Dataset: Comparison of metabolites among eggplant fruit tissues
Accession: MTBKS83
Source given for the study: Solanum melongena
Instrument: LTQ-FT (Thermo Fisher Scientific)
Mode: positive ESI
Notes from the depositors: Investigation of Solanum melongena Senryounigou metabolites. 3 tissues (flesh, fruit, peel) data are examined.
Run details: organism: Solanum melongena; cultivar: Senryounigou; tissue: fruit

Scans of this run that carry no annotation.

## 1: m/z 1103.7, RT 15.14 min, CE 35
-----
Ion at 647.3, int. 202
Ion at 648.3, int. 88
Ion at 665.4, int. 1000
Ion at 666.4, int. 349
Ion at 667.4, int. 130
Ion at 892.4, int. 99
Ion at 1043.6, int. 382
Ion at 1044.6, int. 170
Ion at 1083.5, int. 255
Ion at 1084.6, int. 160
-----

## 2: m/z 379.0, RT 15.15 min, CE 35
-----
Ion at 310.0, int. 1000
Ion at 311.1, int. 157
Ion at 312.0, int. 267
-----

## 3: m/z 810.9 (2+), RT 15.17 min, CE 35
-----
Ion at 666.1, int. 187
Ion at 680.1, int. 659
Ion at 681.1, int. 123
Ion at 722.7, int. 156
Ion at 736.7, int. 1000
Ion at 737.5, int. 209
Ion at 788.1, int. 155
Ion at 793.5, int. 112
Ion at 1164.6, int. 221
Ion at 1165.6, int. 120
-----

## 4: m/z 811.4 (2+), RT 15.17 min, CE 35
-----
Ion at 666.1, int. 204
Ion at 680.1, int. 764
Ion at 722.7, int. 176
Ion at 736.3, int. 776
Ion at 737.1, int. 1000
Ion at 788.2, int. 185
Ion at 1065.6, int. 137
Ion at 1164.6, int. 243
Ion at 1165.6, int. 213
Ion at 1221.6, int. 121
-----

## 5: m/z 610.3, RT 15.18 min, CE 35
-----
Ion at 195.1, int. 161
Ion at 236.2, int. 86
Ion at 365.3, int. 128
Ion at 397.2, int. 982
Ion at 398.3, int. 234
Ion at 436.2, int. 153
Ion at 448.3, int. 1000
Ion at 449.4, int. 214
Ion at 577.3, int. 216
Ion at 578.3, int. 116
-----

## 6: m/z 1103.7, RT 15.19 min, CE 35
-----
Ion at 485.3, int. 109
Ion at 486.3, int. 118
Ion at 647.3, int. 158
Ion at 665.3, int. 1000
Ion at 666.3, int. 361
Ion at 891.8, int. 93
Ion at 1043.5, int. 366
Ion at 1044.4, int. 145
Ion at 1083.7, int. 269
Ion at 1084.8, int. 118
-----

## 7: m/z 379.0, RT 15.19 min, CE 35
-----
Ion at 310.0, int. 1000
Ion at 311.0, int. 146
Ion at 312.0, int. 278
-----

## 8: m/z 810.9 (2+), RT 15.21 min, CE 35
-----
Ion at 666.1, int. 313
Ion at 680.1, int. 897
Ion at 681.0, int. 182
Ion at 722.7, int. 237
Ion at 736.4, int. 1000
Ion at 737.1, int. 722
Ion at 788.2, int. 256
Ion at 1065.7, int. 133
Ion at 1164.6, int. 284
Ion at 1165.6, int. 160
-----

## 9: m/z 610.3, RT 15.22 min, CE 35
-----
Ion at 195.2, int. 161
Ion at 236.3, int. 76
Ion at 365.3, int. 131
Ion at 368.3, int. 111
Ion at 397.3, int. 1000
Ion at 398.3, int. 206
Ion at 436.2, int. 138
Ion at 448.3, int. 987
Ion at 449.3, int. 232
Ion at 577.3, int. 272
-----

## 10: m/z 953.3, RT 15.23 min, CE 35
-----
Ion at 481.2, int. 238
Ion at 552.3, int. 141
Ion at 569.3, int. 456
Ion at 743.2, int. 153
Ion at 744.3, int. 160
Ion at 761.3, int. 1000
Ion at 762.4, int. 325
Ion at 897.4, int. 153
Ion at 935.4, int. 295
Ion at 936.3, int. 250
-----

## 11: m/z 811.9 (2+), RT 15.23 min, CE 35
-----
Ion at 666.1, int. 179
Ion at 679.8, int. 315
Ion at 680.6, int. 325
Ion at 722.6, int. 134
Ion at 736.7, int. 1000
Ion at 737.6, int. 227
Ion at 787.9, int. 107
Ion at 788.7, int. 128
Ion at 1164.6, int. 193
Ion at 1165.6, int. 110
-----

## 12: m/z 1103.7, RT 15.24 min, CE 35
-----
Ion at 485.3, int. 192
Ion at 486.3, int. 127
Ion at 607.3, int. 139
Ion at 647.3, int. 236
Ion at 665.3, int. 1000
Ion at 666.3, int. 379
Ion at 1043.4, int. 399
Ion at 1044.4, int. 286
Ion at 1083.6, int. 256
Ion at 1084.7, int. 127
-----

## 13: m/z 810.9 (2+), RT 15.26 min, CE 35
-----
Ion at 666.2, int. 160
Ion at 679.9, int. 350
Ion at 680.6, int. 338
Ion at 722.6, int. 106
Ion at 736.6, int. 1000
Ion at 737.5, int. 142
Ion at 788.2, int. 87
Ion at 1065.7, int. 96
Ion at 1164.6, int. 138
Ion at 1165.7, int. 106
-----

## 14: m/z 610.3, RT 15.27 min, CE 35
-----
Ion at 195.2, int. 148
Ion at 236.2, int. 82
Ion at 365.2, int. 132
Ion at 368.3, int. 126
Ion at 397.3, int. 1000
Ion at 398.3, int. 269
Ion at 436.2, int. 122
Ion at 448.3, int. 998
Ion at 449.3, int. 241
Ion at 577.4, int. 236
-----

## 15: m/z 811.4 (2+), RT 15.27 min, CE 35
-----
Ion at 666.2, int. 135
Ion at 680.1, int. 484
Ion at 681.2, int. 81
Ion at 736.6, int. 1000
Ion at 737.6, int. 224
Ion at 787.9, int. 102
Ion at 793.4, int. 100
Ion at 1164.6, int. 167
Ion at 1165.7, int. 80
Ion at 1221.6, int. 89
-----

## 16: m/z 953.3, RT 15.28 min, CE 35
-----
Ion at 481.3, int. 346
Ion at 551.3, int. 135
Ion at 569.2, int. 612
Ion at 570.2, int. 179
Ion at 743.2, int. 244
Ion at 761.3, int. 1000
Ion at 762.3, int. 298
Ion at 897.1, int. 118
Ion at 935.3, int. 374
Ion at 936.3, int. 202
-----

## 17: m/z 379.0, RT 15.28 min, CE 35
-----
Ion at 310.0, int. 1000
Ion at 311.1, int. 161
Ion at 312.0, int. 246
-----

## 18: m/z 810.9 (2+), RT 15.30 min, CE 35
-----
Ion at 666.1, int. 165
Ion at 679.9, int. 406
Ion at 680.6, int. 293
Ion at 722.6, int. 139
Ion at 736.6, int. 1000
Ion at 737.6, int. 183
Ion at 788.8, int. 106
Ion at 793.1, int. 99
Ion at 1164.6, int. 208
Ion at 1165.6, int. 95
-----

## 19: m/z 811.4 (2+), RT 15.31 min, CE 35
-----
Ion at 666.1, int. 146
Ion at 680.1, int. 497
Ion at 681.1, int. 136
Ion at 722.6, int. 152
Ion at 736.7, int. 1000
Ion at 737.5, int. 154
Ion at 788.3, int. 146
Ion at 1065.5, int. 80
Ion at 1164.6, int. 131
Ion at 1165.7, int. 95
-----

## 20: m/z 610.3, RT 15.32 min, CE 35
-----
Ion at 195.2, int. 128
Ion at 365.2, int. 121
Ion at 368.4, int. 96
Ion at 397.3, int. 995
Ion at 398.4, int. 259
Ion at 436.2, int. 118
Ion at 448.3, int. 1000
Ion at 449.4, int. 214
Ion at 577.4, int. 264
Ion at 578.3, int. 101
-----

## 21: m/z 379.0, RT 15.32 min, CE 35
-----
Ion at 310.0, int. 1000
Ion at 311.1, int. 154
Ion at 312.0, int. 261
-----

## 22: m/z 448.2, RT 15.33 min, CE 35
-----
Ion at 256.1, int. 1000
Ion at 257.2, int. 149
Ion at 353.2, int. 37
Ion at 430.2, int. 110
Ion at 431.4, int. 40
-----

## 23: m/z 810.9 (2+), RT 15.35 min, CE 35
-----
Ion at 666.2, int. 140
Ion at 680.1, int. 591
Ion at 681.1, int. 117
Ion at 722.6, int. 157
Ion at 736.6, int. 1000
Ion at 737.6, int. 247
Ion at 788.1, int. 146
Ion at 1065.5, int. 99
Ion at 1164.6, int. 195
Ion at 1165.6, int. 113
-----

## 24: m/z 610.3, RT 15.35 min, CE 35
-----
Ion at 195.2, int. 151
Ion at 365.4, int. 121
Ion at 368.2, int. 115
Ion at 396.4, int. 78
Ion at 397.3, int. 799
Ion at 398.4, int. 196
Ion at 436.3, int. 138
Ion at 448.3, int. 1000
Ion at 449.3, int. 161
Ion at 577.4, int. 210
-----

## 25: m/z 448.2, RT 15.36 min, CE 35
-----
Ion at 255.2, int. 33
Ion at 256.2, int. 1000
Ion at 257.2, int. 157
Ion at 353.3, int. 34
Ion at 430.2, int. 145
Ion at 431.3, int. 77
-----

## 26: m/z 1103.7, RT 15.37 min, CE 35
-----
Ion at 485.4, int. 138
Ion at 486.3, int. 134
Ion at 607.5, int. 145
Ion at 647.4, int. 226
Ion at 648.5, int. 126
Ion at 665.3, int. 1000
Ion at 666.4, int. 444
Ion at 1043.5, int. 433
Ion at 1044.6, int. 212
Ion at 1083.7, int. 249
-----

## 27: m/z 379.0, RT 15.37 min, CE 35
-----
Ion at 310.0, int. 1000
Ion at 311.1, int. 148
Ion at 312.1, int. 258
-----

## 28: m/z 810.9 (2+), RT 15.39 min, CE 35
-----
Ion at 666.2, int. 225
Ion at 680.1, int. 860
Ion at 681.0, int. 164
Ion at 722.7, int. 237
Ion at 736.5, int. 1000
Ion at 737.1, int. 709
Ion at 788.3, int. 227
Ion at 1164.6, int. 286
Ion at 1165.7, int. 163
Ion at 1221.7, int. 153
-----

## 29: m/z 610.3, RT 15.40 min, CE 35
-----
Ion at 195.2, int. 117
Ion at 236.3, int. 81
Ion at 365.3, int. 131
Ion at 397.3, int. 1000
Ion at 398.4, int. 237
Ion at 436.3, int. 107
Ion at 448.3, int. 909
Ion at 449.3, int. 234
Ion at 577.4, int. 194
Ion at 578.3, int. 67
-----

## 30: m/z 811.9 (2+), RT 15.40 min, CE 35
-----
Ion at 665.9, int. 98
Ion at 679.8, int. 308
Ion at 680.5, int. 385
Ion at 723.2, int. 89
Ion at 736.6, int. 1000
Ion at 737.7, int. 225
Ion at 788.2, int. 226
Ion at 793.6, int. 106
Ion at 1164.6, int. 169
Ion at 1165.6, int. 107
-----

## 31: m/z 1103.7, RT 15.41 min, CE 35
-----
Ion at 485.3, int. 149
Ion at 607.4, int. 124
Ion at 647.4, int. 227
Ion at 665.3, int. 1000
Ion at 666.4, int. 256
Ion at 892.4, int. 132
Ion at 1043.5, int. 291
Ion at 1044.5, int. 212
Ion at 1083.6, int. 198
Ion at 1084.7, int. 103
-----

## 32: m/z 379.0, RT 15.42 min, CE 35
-----
Ion at 310.0, int. 1000
Ion at 311.1, int. 117
Ion at 312.0, int. 267
-----

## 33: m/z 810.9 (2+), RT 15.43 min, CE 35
-----
Ion at 666.1, int. 167
Ion at 680.1, int. 672
Ion at 681.1, int. 102
Ion at 722.7, int. 216
Ion at 736.6, int. 1000
Ion at 737.5, int. 229
Ion at 788.1, int. 139
Ion at 1164.6, int. 208
Ion at 1165.6, int. 135
Ion at 1221.7, int. 82
-----

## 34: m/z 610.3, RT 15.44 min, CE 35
-----
Ion at 195.2, int. 137
Ion at 236.2, int. 74
Ion at 365.3, int. 152
Ion at 397.3, int. 965
Ion at 398.3, int. 255
Ion at 436.2, int. 126
Ion at 448.3, int. 1000
Ion at 449.3, int. 272
Ion at 577.3, int. 224
Ion at 578.3, int. 93
-----

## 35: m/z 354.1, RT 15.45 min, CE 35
-----
Ion at 162.0, int. 1000
-----

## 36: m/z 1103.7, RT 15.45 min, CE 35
-----
Ion at 485.4, int. 153
Ion at 486.4, int. 112
Ion at 647.4, int. 208
Ion at 665.3, int. 1000
Ion at 666.4, int. 306
Ion at 892.4, int. 100
Ion at 1043.5, int. 314
Ion at 1044.5, int. 203
Ion at 1083.6, int. 184
Ion at 1084.7, int. 102
-----

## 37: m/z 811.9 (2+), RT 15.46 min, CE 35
-----
Ion at 665.8, int. 90
Ion at 679.8, int. 300
Ion at 680.6, int. 266
Ion at 722.7, int. 134
Ion at 736.6, int. 1000
Ion at 737.6, int. 200
Ion at 788.2, int. 183
Ion at 793.7, int. 77
Ion at 1164.6, int. 148
Ion at 1165.7, int. 86
-----

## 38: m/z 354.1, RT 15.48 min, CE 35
-----
Ion at 162.1, int. 1000
-----

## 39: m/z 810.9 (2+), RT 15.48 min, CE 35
-----
Ion at 666.1, int. 157
Ion at 679.9, int. 329
Ion at 680.5, int. 311
Ion at 722.6, int. 166
Ion at 727.8, int. 113
Ion at 736.7, int. 1000
Ion at 737.7, int. 138
Ion at 788.2, int. 193
Ion at 1164.6, int. 206
Ion at 1165.6, int. 150
-----

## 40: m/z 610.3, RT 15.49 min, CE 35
-----
Ion at 195.1, int. 179
Ion at 365.3, int. 136
Ion at 368.3, int. 91
Ion at 397.3, int. 926
Ion at 398.3, int. 272
Ion at 436.2, int. 139
Ion at 448.3, int. 1000
Ion at 449.3, int. 247
Ion at 577.4, int. 246
Ion at 578.4, int. 83
-----

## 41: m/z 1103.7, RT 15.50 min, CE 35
-----
Ion at 485.4, int. 97
Ion at 607.5, int. 120
Ion at 647.4, int. 279
Ion at 665.3, int. 1000
Ion at 666.4, int. 274
Ion at 892.5, int. 128
Ion at 1043.5, int. 293
Ion at 1044.5, int. 202
Ion at 1083.6, int. 223
Ion at 1084.7, int. 141
-----

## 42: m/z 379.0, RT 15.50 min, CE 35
-----
Ion at 310.0, int. 1000
Ion at 311.1, int. 155
Ion at 312.0, int. 281
-----

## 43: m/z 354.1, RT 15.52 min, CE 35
-----
Ion at 162.1, int. 1000
-----

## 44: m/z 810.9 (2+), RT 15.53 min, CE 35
-----
Ion at 666.1, int. 179
Ion at 680.1, int. 542
Ion at 681.1, int. 115
Ion at 722.7, int. 158
Ion at 736.6, int. 1000
Ion at 737.6, int. 198
Ion at 788.2, int. 181
Ion at 1164.6, int. 177
Ion at 1165.6, int. 118
Ion at 1221.6, int. 88
-----

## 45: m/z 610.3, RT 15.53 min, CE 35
-----
Ion at 195.3, int. 163
Ion at 365.3, int. 127
Ion at 368.3, int. 95
Ion at 397.2, int. 1000
Ion at 398.3, int. 254
Ion at 436.2, int. 130
Ion at 448.2, int. 912
Ion at 449.3, int. 190
Ion at 577.3, int. 247
Ion at 578.3, int. 76
-----

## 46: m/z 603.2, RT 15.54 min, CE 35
-----
Ion at 251.2, int. 81
Ion at 279.1, int. 209
Ion at 280.1, int. 53
Ion at 297.2, int. 1000
Ion at 298.1, int. 175
Ion at 411.2, int. 927
Ion at 412.3, int. 190
Ion at 557.3, int. 63
Ion at 585.2, int. 466
Ion at 586.3, int. 179
-----

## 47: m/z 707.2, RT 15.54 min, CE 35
-----
Ion at 295.2, int. 1000
Ion at 313.2, int. 236
Ion at 322.2, int. 255
Ion at 340.8, int. 137
Ion at 358.8, int. 146
Ion at 468.9, int. 246
Ion at 486.4, int. 123
Ion at 487.0, int. 238
Ion at 514.2, int. 292
Ion at 515.0, int. 721
-----

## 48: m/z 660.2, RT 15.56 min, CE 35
-----
Ion at 236.1, int. 142
Ion at 264.0, int. 1000
Ion at 339.0, int. 103
Ion at 393.1, int. 375
Ion at 468.1, int. 211
Ion at 531.1, int. 407
Ion at 532.2, int. 102
Ion at 585.1, int. 497
Ion at 586.2, int. 154
Ion at 642.3, int. 101
-----

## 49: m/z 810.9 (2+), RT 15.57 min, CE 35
-----
Ion at 666.2, int. 283
Ion at 679.8, int. 656
Ion at 680.6, int. 602
Ion at 722.7, int. 305
Ion at 736.4, int. 931
Ion at 737.1, int. 1000
Ion at 788.2, int. 213
Ion at 793.6, int. 164
Ion at 1164.7, int. 364
Ion at 1165.6, int. 202
-----

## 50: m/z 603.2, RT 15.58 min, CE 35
-----
Ion at 251.2, int. 82
Ion at 279.1, int. 271
Ion at 280.2, int. 44
Ion at 297.2, int. 1000
Ion at 298.3, int. 182
Ion at 411.2, int. 930
Ion at 412.3, int. 188
Ion at 557.2, int. 112
Ion at 585.3, int. 434
Ion at 586.2, int. 176
-----

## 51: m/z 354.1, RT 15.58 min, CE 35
-----
Ion at 162.1, int. 1000
Ion at 163.1, int. 40
-----

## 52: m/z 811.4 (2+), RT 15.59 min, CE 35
-----
Ion at 666.1, int. 175
Ion at 679.8, int. 361
Ion at 680.6, int. 342
Ion at 722.6, int. 122
Ion at 736.7, int. 1000
Ion at 737.6, int. 223
Ion at 787.9, int. 111
Ion at 788.6, int. 109
Ion at 1164.6, int. 194
Ion at 1165.6, int. 103
-----

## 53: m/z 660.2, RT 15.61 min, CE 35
-----
Ion at 207.0, int. 91
Ion at 236.1, int. 108
Ion at 264.1, int. 1000
Ion at 265.1, int. 102
Ion at 339.1, int. 104
Ion at 393.0, int. 359
Ion at 468.1, int. 176
Ion at 531.2, int. 434
Ion at 585.2, int. 515
Ion at 586.3, int. 122
-----

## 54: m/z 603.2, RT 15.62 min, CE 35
-----
Ion at 251.1, int. 86
Ion at 279.1, int. 242
Ion at 297.2, int. 972
Ion at 298.3, int. 190
Ion at 411.2, int. 1000
Ion at 412.2, int. 203
Ion at 557.3, int. 120
Ion at 585.3, int. 496
Ion at 586.3, int. 168
Ion at 592.5, int. 86
-----

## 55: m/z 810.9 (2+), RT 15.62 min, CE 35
-----
Ion at 666.2, int. 190
Ion at 680.1, int. 548
Ion at 681.2, int. 98
Ion at 736.6, int. 1000
Ion at 737.5, int. 182
Ion at 788.2, int. 153
Ion at 1065.5, int. 72
Ion at 1164.6, int. 168
Ion at 1165.6, int. 80
Ion at 1221.6, int. 83
-----

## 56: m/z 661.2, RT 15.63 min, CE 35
-----
Ion at 236.1, int. 94
Ion at 264.0, int. 1000
Ion at 265.2, int. 134
Ion at 338.9, int. 83
Ion at 393.1, int. 288
Ion at 468.1, int. 193
Ion at 531.1, int. 445
Ion at 532.1, int. 86
Ion at 585.2, int. 395
Ion at 586.2, int. 147
-----

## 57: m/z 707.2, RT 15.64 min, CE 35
-----
Ion at 295.2, int. 1000
Ion at 313.3, int. 226
Ion at 322.1, int. 119
Ion at 340.9, int. 180
Ion at 358.8, int. 132
Ion at 468.8, int. 211
Ion at 486.8, int. 225
Ion at 514.3, int. 212
Ion at 515.0, int. 638
Ion at 644.1, int. 79
-----

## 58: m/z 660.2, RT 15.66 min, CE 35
-----
Ion at 207.1, int. 103
Ion at 236.0, int. 96
Ion at 264.1, int. 1000
Ion at 265.2, int. 97
Ion at 393.1, int. 305
Ion at 468.2, int. 164
Ion at 531.1, int. 464
Ion at 585.2, int. 420
Ion at 586.3, int. 112
Ion at 642.3, int. 106
-----

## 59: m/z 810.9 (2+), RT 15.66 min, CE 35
-----
Ion at 666.2, int. 190
Ion at 679.9, int. 352
Ion at 680.6, int. 412
Ion at 722.8, int. 186
Ion at 736.6, int. 1000
Ion at 737.6, int. 231
Ion at 788.1, int. 161
Ion at 1164.6, int. 194
Ion at 1165.6, int. 139
Ion at 1221.7, int. 96
-----

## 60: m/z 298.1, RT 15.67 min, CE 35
-----
Ion at 136.1, int. 1000
Ion at 137.1, int. 70
Ion at 163.1, int. 63
-----

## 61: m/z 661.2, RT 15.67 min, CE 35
-----
Ion at 264.1, int. 1000
Ion at 265.0, int. 172
Ion at 339.1, int. 137
Ion at 393.0, int. 266
Ion at 468.1, int. 218
Ion at 531.1, int. 612
Ion at 532.2, int. 144
Ion at 585.2, int. 441
Ion at 643.5, int. 198
Ion at 644.2, int. 119
-----

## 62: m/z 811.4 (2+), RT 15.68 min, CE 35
-----
Ion at 666.1, int. 206
Ion at 680.1, int. 627
Ion at 681.0, int. 113
Ion at 722.5, int. 142
Ion at 736.6, int. 1000
Ion at 737.5, int. 234
Ion at 788.1, int. 193
Ion at 793.5, int. 149
Ion at 1164.6, int. 196
Ion at 1165.6, int. 135
-----

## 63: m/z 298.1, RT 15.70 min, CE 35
-----
Ion at 136.1, int. 1000
Ion at 137.1, int. 65
Ion at 163.1, int. 66
-----

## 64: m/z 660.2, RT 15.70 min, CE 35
-----
Ion at 264.0, int. 1000
Ion at 393.2, int. 313
Ion at 531.1, int. 500
Ion at 562.6, int. 260
Ion at 563.4, int. 207
Ion at 585.2, int. 517
Ion at 586.3, int. 120
Ion at 642.3, int. 191
Ion at 643.6, int. 526
Ion at 644.3, int. 381
-----

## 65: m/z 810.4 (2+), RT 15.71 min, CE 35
-----
Ion at 666.2, int. 144
Ion at 680.1, int. 602
Ion at 681.1, int. 82
Ion at 722.5, int. 127
Ion at 736.6, int. 1000
Ion at 737.7, int. 142
Ion at 788.2, int. 139
Ion at 1164.6, int. 172
Ion at 1165.6, int. 112
Ion at 1221.6, int. 96
-----

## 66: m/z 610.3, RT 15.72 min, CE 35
-----
Ion at 195.2, int. 150
Ion at 365.3, int. 109
Ion at 368.3, int. 105
Ion at 397.2, int. 1000
Ion at 398.3, int. 228
Ion at 436.2, int. 117
Ion at 448.3, int. 928
Ion at 449.4, int. 212
Ion at 577.3, int. 206
Ion at 578.3, int. 83
-----

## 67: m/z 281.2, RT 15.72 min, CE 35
-----
Ion at 89.1, int. 813
Ion at 114.2, int. 263
Ion at 115.1, int. 82
Ion at 168.1, int. 496
Ion at 193.1, int. 1000
Ion at 222.1, int. 425
Ion at 249.1, int. 194
Ion at 264.2, int. 356
Ion at 272.7, int. 172
Ion at 273.8, int. 74
-----

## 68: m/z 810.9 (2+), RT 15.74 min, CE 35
-----
Ion at 666.7, int. 194
Ion at 679.8, int. 670
Ion at 680.6, int. 580
Ion at 722.7, int. 269
Ion at 736.4, int. 946
Ion at 737.1, int. 1000
Ion at 788.1, int. 301
Ion at 1164.6, int. 267
Ion at 1165.7, int. 178
Ion at 1221.6, int. 157
-----

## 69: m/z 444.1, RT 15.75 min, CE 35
-----
Ion at 252.2, int. 661
Ion at 253.1, int. 104
Ion at 270.1, int. 302
Ion at 271.1, int. 47
Ion at 398.2, int. 1000
Ion at 399.2, int. 200
Ion at 426.2, int. 308
Ion at 427.2, int. 61
-----

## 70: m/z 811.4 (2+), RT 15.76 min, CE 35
-----
Ion at 666.5, int. 206
Ion at 680.1, int. 875
Ion at 681.1, int. 231
Ion at 722.4, int. 171
Ion at 723.1, int. 197
Ion at 736.4, int. 855
Ion at 737.1, int. 1000
Ion at 788.2, int. 313
Ion at 1164.6, int. 292
Ion at 1165.5, int. 196
-----

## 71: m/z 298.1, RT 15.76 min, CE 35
-----
Ion at 136.1, int. 1000
Ion at 137.1, int. 63
Ion at 163.1, int. 67
-----

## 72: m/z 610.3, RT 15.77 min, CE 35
-----
Ion at 195.2, int. 176
Ion at 365.3, int. 129
Ion at 368.2, int. 118
Ion at 396.5, int. 97
Ion at 397.3, int. 960
Ion at 398.3, int. 233
Ion at 436.3, int. 128
Ion at 448.2, int. 1000
Ion at 449.3, int. 216
Ion at 577.4, int. 230
-----

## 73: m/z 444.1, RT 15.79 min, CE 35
-----
Ion at 252.2, int. 682
Ion at 253.2, int. 110
Ion at 270.2, int. 315
Ion at 271.1, int. 41
Ion at 398.2, int. 1000
Ion at 399.2, int. 190
Ion at 426.2, int. 285
Ion at 427.3, int. 87
-----

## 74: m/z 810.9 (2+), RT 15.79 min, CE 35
-----
Ion at 665.9, int. 97
Ion at 679.8, int. 295
Ion at 680.6, int. 386
Ion at 722.7, int. 138
Ion at 736.6, int. 1000
Ion at 737.6, int. 169
Ion at 788.1, int. 129
Ion at 1065.5, int. 93
Ion at 1164.5, int. 166
Ion at 1165.6, int. 135
-----

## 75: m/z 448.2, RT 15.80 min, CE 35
-----
Ion at 259.1, int. 1000
Ion at 260.2, int. 193
Ion at 277.3, int. 94
Ion at 284.2, int. 520
Ion at 301.2, int. 684
Ion at 302.1, int. 202
Ion at 319.3, int. 267
Ion at 406.3, int. 451
Ion at 430.2, int. 407
Ion at 431.3, int. 214
-----

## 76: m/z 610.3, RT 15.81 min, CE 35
-----
Ion at 195.1, int. 137
Ion at 236.3, int. 82
Ion at 365.2, int. 133
Ion at 368.2, int. 114
Ion at 397.2, int. 1000
Ion at 398.3, int. 270
Ion at 436.3, int. 144
Ion at 448.3, int. 893
Ion at 449.3, int. 210
Ion at 577.4, int. 248
-----

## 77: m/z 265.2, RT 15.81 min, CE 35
-----
Ion at 89.0, int. 63
Ion at 114.1, int. 106
Ion at 115.1, int. 97
Ion at 152.2, int. 66
Ion at 177.1, int. 877
Ion at 178.1, int. 93
Ion at 206.2, int. 233
Ion at 248.2, int. 1000
Ion at 249.2, int. 145
Ion at 255.7, int. 62
-----

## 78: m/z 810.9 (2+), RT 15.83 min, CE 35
-----
Ion at 665.9, int. 137
Ion at 666.6, int. 103
Ion at 680.1, int. 529
Ion at 681.0, int. 156
Ion at 722.7, int. 192
Ion at 736.6, int. 1000
Ion at 737.4, int. 123
Ion at 788.2, int. 180
Ion at 1164.5, int. 193
Ion at 1165.5, int. 130
-----

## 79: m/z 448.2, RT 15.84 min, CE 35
-----
Ion at 259.2, int. 1000
Ion at 260.2, int. 119
Ion at 284.2, int. 487
Ion at 301.2, int. 544
Ion at 302.2, int. 129
Ion at 319.2, int. 259
Ion at 406.2, int. 429
Ion at 407.3, int. 92
Ion at 430.2, int. 378
Ion at 431.3, int. 200
-----

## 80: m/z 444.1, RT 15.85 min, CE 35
-----
Ion at 184.2, int. 30
Ion at 252.1, int. 808
Ion at 253.1, int. 101
Ion at 270.2, int. 310
Ion at 271.2, int. 57
Ion at 398.2, int. 1000
Ion at 399.2, int. 255
Ion at 426.2, int. 334
Ion at 427.2, int. 69
-----

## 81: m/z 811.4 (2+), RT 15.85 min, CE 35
-----
Ion at 665.9, int. 80
Ion at 666.7, int. 108
Ion at 680.1, int. 572
Ion at 722.6, int. 155
Ion at 736.6, int. 1000
Ion at 737.5, int. 183
Ion at 788.6, int. 138
Ion at 1065.5, int. 87
Ion at 1164.5, int. 150
Ion at 1165.6, int. 94
-----

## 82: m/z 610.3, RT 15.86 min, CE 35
-----
Ion at 195.1, int. 131
Ion at 236.3, int. 91
Ion at 365.2, int. 110
Ion at 368.3, int. 88
Ion at 397.3, int. 1000
Ion at 398.3, int. 206
Ion at 436.3, int. 101
Ion at 448.3, int. 821
Ion at 449.3, int. 198
Ion at 577.4, int. 206
-----

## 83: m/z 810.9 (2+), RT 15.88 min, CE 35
-----
Ion at 666.1, int. 179
Ion at 680.1, int. 600
Ion at 681.1, int. 116
Ion at 722.7, int. 193
Ion at 736.7, int. 1000
Ion at 737.6, int. 192
Ion at 787.9, int. 118
Ion at 788.6, int. 81
Ion at 1164.6, int. 173
Ion at 1165.5, int. 116
-----

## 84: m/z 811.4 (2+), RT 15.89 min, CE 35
-----
Ion at 666.1, int. 169
Ion at 680.1, int. 592
Ion at 681.1, int. 117
Ion at 722.7, int. 181
Ion at 736.6, int. 1000
Ion at 737.6, int. 200
Ion at 788.5, int. 97
Ion at 1065.6, int. 93
Ion at 1164.6, int. 206
Ion at 1165.6, int. 109
-----

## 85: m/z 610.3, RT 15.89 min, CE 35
-----
Ion at 195.1, int. 142
Ion at 236.2, int. 79
Ion at 365.3, int. 109
Ion at 368.4, int. 81
Ion at 397.3, int. 1000
Ion at 398.3, int. 209
Ion at 436.2, int. 140
Ion at 448.3, int. 900
Ion at 449.3, int. 236
Ion at 577.3, int. 210
-----

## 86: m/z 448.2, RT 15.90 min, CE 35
-----
Ion at 256.2, int. 1000
Ion at 257.3, int. 135
Ion at 259.2, int. 275
Ion at 284.3, int. 187
Ion at 301.2, int. 250
Ion at 302.2, int. 54
Ion at 319.3, int. 65
Ion at 406.3, int. 130
Ion at 430.2, int. 240
Ion at 431.3, int. 90
-----

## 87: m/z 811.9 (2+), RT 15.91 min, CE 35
-----
Ion at 666.2, int. 148
Ion at 680.1, int. 545
Ion at 681.1, int. 89
Ion at 722.8, int. 113
Ion at 736.7, int. 1000
Ion at 737.6, int. 231
Ion at 788.1, int. 190
Ion at 793.2, int. 107
Ion at 1164.6, int. 157
Ion at 1165.7, int. 106
-----

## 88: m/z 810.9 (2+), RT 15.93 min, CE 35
-----
Ion at 666.1, int. 200
Ion at 680.1, int. 736
Ion at 722.7, int. 170
Ion at 736.6, int. 1000
Ion at 737.5, int. 244
Ion at 787.9, int. 104
Ion at 788.7, int. 113
Ion at 1164.7, int. 243
Ion at 1165.6, int. 115
Ion at 1221.6, int. 104
-----

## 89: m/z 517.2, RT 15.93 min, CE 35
-----
Ion at 163.0, int. 1000
Ion at 324.9, int. 698
Ion at 340.4, int. 268
Ion at 355.1, int. 92
Ion at 444.4, int. 78
Ion at 468.3, int. 110
Ion at 486.4, int. 91
Ion at 499.3, int. 493
Ion at 500.4, int. 292
Ion at 501.4, int. 104
-----

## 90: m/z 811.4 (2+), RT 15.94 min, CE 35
-----
Ion at 666.1, int. 170
Ion at 680.1, int. 504
Ion at 681.0, int. 125
Ion at 723.2, int. 88
Ion at 736.6, int. 1000
Ion at 737.6, int. 170
Ion at 788.2, int. 201
Ion at 793.3, int. 97
Ion at 1164.6, int. 189
Ion at 1165.7, int. 86
-----

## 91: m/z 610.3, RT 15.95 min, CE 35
-----
Ion at 195.2, int. 146
Ion at 236.3, int. 105
Ion at 365.2, int. 93
Ion at 368.3, int. 87
Ion at 397.2, int. 1000
Ion at 398.3, int. 239
Ion at 436.3, int. 117
Ion at 448.3, int. 956
Ion at 449.3, int. 240
Ion at 577.2, int. 244
-----

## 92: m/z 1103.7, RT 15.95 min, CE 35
-----
Ion at 339.3, int. 100
Ion at 485.4, int. 124
Ion at 486.3, int. 101
Ion at 607.3, int. 86
Ion at 647.4, int. 186
Ion at 665.3, int. 1000
Ion at 666.4, int. 256
Ion at 1043.4, int. 301
Ion at 1044.5, int. 203
Ion at 1083.8, int. 169
-----

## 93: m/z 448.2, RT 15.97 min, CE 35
-----
Ion at 256.2, int. 1000
Ion at 257.3, int. 139
Ion at 430.2, int. 103
-----

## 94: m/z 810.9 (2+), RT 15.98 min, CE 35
-----
Ion at 666.5, int. 197
Ion at 680.1, int. 883
Ion at 681.1, int. 204
Ion at 722.7, int. 316
Ion at 736.4, int. 892
Ion at 737.1, int. 1000
Ion at 788.1, int. 312
Ion at 1065.5, int. 155
Ion at 1164.6, int. 360
Ion at 1165.7, int. 168
-----

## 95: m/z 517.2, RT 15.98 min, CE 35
-----
Ion at 163.1, int. 1000
Ion at 323.4, int. 53
Ion at 324.9, int. 495
Ion at 340.4, int. 73
Ion at 355.0, int. 151
Ion at 444.2, int. 128
Ion at 498.4, int. 139
Ion at 499.3, int. 214
Ion at 500.4, int. 133
Ion at 501.3, int. 56
-----

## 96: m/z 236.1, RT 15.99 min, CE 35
-----
Ion at 72.0, int. 30
Ion at 86.1, int. 90
Ion at 89.2, int. 34
Ion at 114.0, int. 51
Ion at 115.1, int. 36
Ion at 147.1, int. 117
Ion at 176.3, int. 47
Ion at 218.2, int. 1000
Ion at 219.1, int. 135
-----

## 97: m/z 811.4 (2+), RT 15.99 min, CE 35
-----
Ion at 666.1, int. 147
Ion at 680.1, int. 453
Ion at 681.1, int. 130
Ion at 722.6, int. 145
Ion at 736.6, int. 1000
Ion at 737.7, int. 196
Ion at 788.1, int. 123
Ion at 793.3, int. 97
Ion at 1164.6, int. 194
Ion at 1165.6, int. 106
-----

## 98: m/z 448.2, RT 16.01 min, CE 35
-----
Ion at 256.2, int. 1000
Ion at 257.3, int. 134
Ion at 430.2, int. 87
-----

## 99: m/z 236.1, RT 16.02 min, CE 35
-----
Ion at 86.2, int. 83
Ion at 89.1, int. 38
Ion at 114.2, int. 53
Ion at 115.1, int. 42
Ion at 147.0, int. 102
Ion at 176.1, int. 49
Ion at 218.2, int. 1000
Ion at 219.2, int. 137
-----

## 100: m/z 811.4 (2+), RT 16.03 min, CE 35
-----
Ion at 666.2, int. 257
Ion at 680.1, int. 994
Ion at 681.1, int. 250
Ion at 722.7, int. 243
Ion at 736.4, int. 1000
Ion at 737.1, int. 867
Ion at 788.2, int. 310
Ion at 1065.6, int. 149
Ion at 1164.6, int. 327
Ion at 1165.6, int. 177
-----
